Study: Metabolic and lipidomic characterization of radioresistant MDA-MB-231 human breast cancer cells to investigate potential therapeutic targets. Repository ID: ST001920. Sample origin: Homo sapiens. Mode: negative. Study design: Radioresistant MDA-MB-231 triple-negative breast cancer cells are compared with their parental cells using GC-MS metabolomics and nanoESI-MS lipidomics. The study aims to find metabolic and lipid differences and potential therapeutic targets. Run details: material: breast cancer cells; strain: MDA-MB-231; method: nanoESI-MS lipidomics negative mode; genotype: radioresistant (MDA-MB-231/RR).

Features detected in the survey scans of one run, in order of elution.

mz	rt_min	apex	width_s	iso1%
790.7	0.01	4.1e3	1	-
549.6	0.02	3.5e3	4	-
508.3	0.02	2.7e3	1	-
615.1	0.02	3.2e3	4	-
617.7	0.02	2.6e3	4	-
550.8	0.02	3.1e3	6	-
639.9	0.02	2.8e3	1	-
889.6	0.02	2.7e3	5	-
1039.8	0.02	2.6e3	1	-
539.3	0.03	5.5e3	2	-
612.4	0.03	5.2e3	1	-
577.6	0.03	2.8e3	2	-
559.5	0.03	4.4e3	1	-
597.6	0.03	2.8e3	1	-
654.3	0.03	2.7e3	2	-
578.0	0.03	6.2e3	7	-
560.8	0.03	6.1e3	2	-
818.6	0.03	5.3e3	1	-
628.1	0.03	2.6e3	3	-
784.9	0.03	4.5e3	4	-
759.3	0.03	4.3e3	1	-
1064.9	0.03	3.5e3	1	-
722.5	0.04	3.8e3	4	-
655.1	0.04	2.7e3	1	-
593.3	0.04	3.7e3	4	-
591.7	0.04	3.2e3	2	-
745.6	0.04	3.1e3	2	-
1040.5	0.04	3.7e3	10	90
790.2	0.04	3.5e3	1	78
1040.1	0.04	3.0e3	5	-
721.8	0.04	3.4e3	2	-
720.7	0.04	2.9e3	5	-
581.9	0.05	4.7e3	3	-
540.0	0.05	3.6e3	1	-
510.3	0.05	2.8e3	2	-
820.3	0.05	2.6e3	2	-
595.2	0.05	5.9e3	4	-
836.5	0.05	4.2e3	5	-
551.5	0.05	2.6e3	3	-
766.6	0.05	3.9e3	4	-
1061.2	0.05	3.0e3	9	-
548.2	0.05	2.6e3	5	-
606.7	0.05	5.9e3	3	-
580.1	0.05	4.4e3	2	-
773.6	0.05	4.1e3	6	-
549.8	0.05	3.5e3	3	-
1063.6	0.05	3.0e3	5	-
819.5	0.05	4.2e3	5	-
1039.7	0.05	2.7e3	2	-
561.6	0.06	6.6e3	2	-
580.9	0.06	4.1e3	1	-
1037.3	0.06	2.7e3	3	-
511.6	0.06	2.6e3	2	-
509.1	0.06	5.5e3	4	-
579.0	0.06	4.1e3	8	-
757.5	0.06	2.8e3	1	-
775.3	0.06	2.7e3	2	-
608.4	0.06	7.1e3	2	-
569.1	0.06	3.0e3	6	-
557.8	0.06	3.6e3	1	-
911.6	0.06	3.0e3	5	-
1085.5	0.06	2.9e3	3	-
1087.9	0.06	2.9e3	4	-
507.1	0.06	2.6e3	9	-
790.4	0.06	4.7e3	4	62
557.4	0.06	4.5e3	5	-
634.1	0.06	3.4e3	13	-
742.6	0.06	2.6e3	5	-
790.1	0.07	3.7e3	1	-
633.5	0.07	3.4e3	3	-
540.1	0.07	3.3e3	2	-
776.6	0.07	3.2e3	3	-
1038.1	0.07	3.1e3	7	-
552.2	0.07	3.9e3	7	51
864.6	0.07	3.5e3	2	67
599.0	0.07	3.0e3	6	-
883.6	0.07	2.6e3	4	-
1034.7	0.07	2.6e3	4	-
789.3	0.07	6.8e3	7	-
810.5	0.07	4.1e3	4	-
576.4	0.07	2.9e3	2	-
773.9	0.07	2.8e3	3	-
611.7	0.07	4.9e3	1	-
750.6	0.07	4.8e3	5	40
784.5	0.07	3.8e3	4	-
631.9	0.07	3.8e3	1	-
693.7	0.07	2.8e3	1	-
568.4	0.08	5.4e3	2	-
581.9	0.08	4.8e3	2	-
1039.6	0.08	3.4e3	5	-
509.8	0.08	2.7e3	4	-
812.3	0.08	2.7e3	6	-
640.7	0.08	2.7e3	6	-
554.2	0.08	2.6e3	3	-
718.6	0.08	6.7e3	5	-
789.7	0.08	6.3e3	3	-
887.6	0.08	5.7e3	3	60
809.8	0.08	4.2e3	6	-
883.6	0.08	3.4e3	6	-
616.7	0.08	3.2e3	2	-
1041.8	0.08	2.9e3	2	93
512.0	0.08	2.8e3	4	-
1088.2	0.08	2.8e3	3	-
576.8	0.08	2.8e3	3	-
759.3	0.08	5.0e3	4	-
773.5	0.08	3.8e3	6	-
1067.1	0.08	3.7e3	3	-
775.6	0.08	3.6e3	3	-
656.3	0.08	2.6e3	6	-
606.4	0.08	4.7e3	3	-
617.0	0.08	4.6e3	6	-
762.2	0.08	3.9e3	8	-
745.6	0.08	3.3e3	2	-
1060.7	0.08	2.8e3	2	-
594.9	0.09	4.5e3	1	-
832.3	0.09	3.8e3	9	-
834.2	0.09	3.5e3	5	-
767.6	0.09	3.1e3	7	-
1012.6	0.09	3.0e3	3	-
790.0	0.09	2.8e3	1	-
864.6	0.09	2.7e3	6	-
1036.6	0.09	2.6e3	1	-
560.6	0.09	6.2e3	2	-
558.4	0.09	6.2e3	4	-
818.6	0.09	5.5e3	4	-
784.6	0.09	4.6e3	3	-
776.6	0.09	3.3e3	4	-
539.8	0.09	3.2e3	2	-
804.6	0.09	2.7e3	3	-
607.0	0.09	5.7e3	1	-
790.6	0.09	4.2e3	2	-
742.6	0.09	2.8e3	6	-
1014.5	0.09	2.7e3	7	-
568.2	0.09	6.6e3	8	-
607.4	0.09	6.2e3	2	-
538.1	0.09	5.9e3	9	-
550.0	0.09	5.1e3	6	-
592.3	0.09	4.4e3	2	-
766.5	0.09	3.4e3	4	-
792.5	0.09	3.2e3	4	-
764.5	0.09	2.8e3	4	-
640.3	0.09	2.7e3	2	-
1092.5	0.09	2.7e3	4	-
642.7	0.09	2.7e3	2	-
593.6	0.10	5.5e3	2	-
511.0	0.10	4.6e3	6	-
607.6	0.10	4.5e3	7	-
590.2	0.10	5.1e3	7	-
549.1	0.10	3.2e3	3	-
577.6	0.10	3.1e3	1	-
582.3	0.10	6.7e3	6	-
534.5	0.10	6.5e3	3	-
835.6	0.10	5.3e3	7	-
863.6	0.10	5.2e3	3	-
819.5	0.10	4.1e3	6	-
831.7	0.10	3.6e3	2	-
1086.4	0.10	3.0e3	7	-
1030.7	0.10	2.7e3	4	-
655.0	0.10	2.6e3	4	-
805.0	0.10	3.9e3	3	-
861.5	0.10	3.2e3	4	-
744.7	0.10	2.9e3	3	-
832.6	0.10	3.4e3	17	-
759.1	0.10	3.2e3	1	-
1088.9	0.10	3.0e3	7	-
622.0	0.10	2.7e3	7	-
612.1	0.11	6.1e3	4	-
566.5	0.11	5.9e3	1	-
640.0	0.11	4.0e3	8	-
719.8	0.11	4.0e3	2	58
635.0	0.11	3.4e3	7	-
605.0	0.11	2.9e3	7	-
832.7	0.11	2.7e3	4	-
748.7	0.11	6.5e3	5	41
611.2	0.11	6.4e3	2	-
511.1	0.11	5.3e3	4	-
1069.4	0.11	3.0e3	6	84
782.0	0.11	2.6e3	2	-
556.1	0.11	2.6e3	2	-
1065.5	0.11	3.3e3	8	-
581.5	0.11	3.2e3	2	-
614.4	0.11	3.9e3	5	-
844.3	0.11	2.7e3	3	-
558.6	0.12	6.1e3	2	-
1062.1	0.12	3.8e3	23	-
1042.3	0.12	2.9e3	5	-
623.3	0.12	2.9e3	3	-
787.7	0.12	7.0e3	1	-
631.1	0.12	3.9e3	6	-
591.1	0.12	3.2e3	4	-
777.5	0.12	2.6e3	5	-
560.8	0.12	6.9e3	1	-
721.6	0.12	4.4e3	1	-
775.4	0.12	3.7e3	6	-
751.5	0.12	3.1e3	6	-
642.1	0.12	2.6e3	2	-
760.8	0.12	6.2e3	4	-
748.8	0.12	6.1e3	1	-
568.4	0.12	5.5e3	2	54
592.0	0.12	5.0e3	7	-
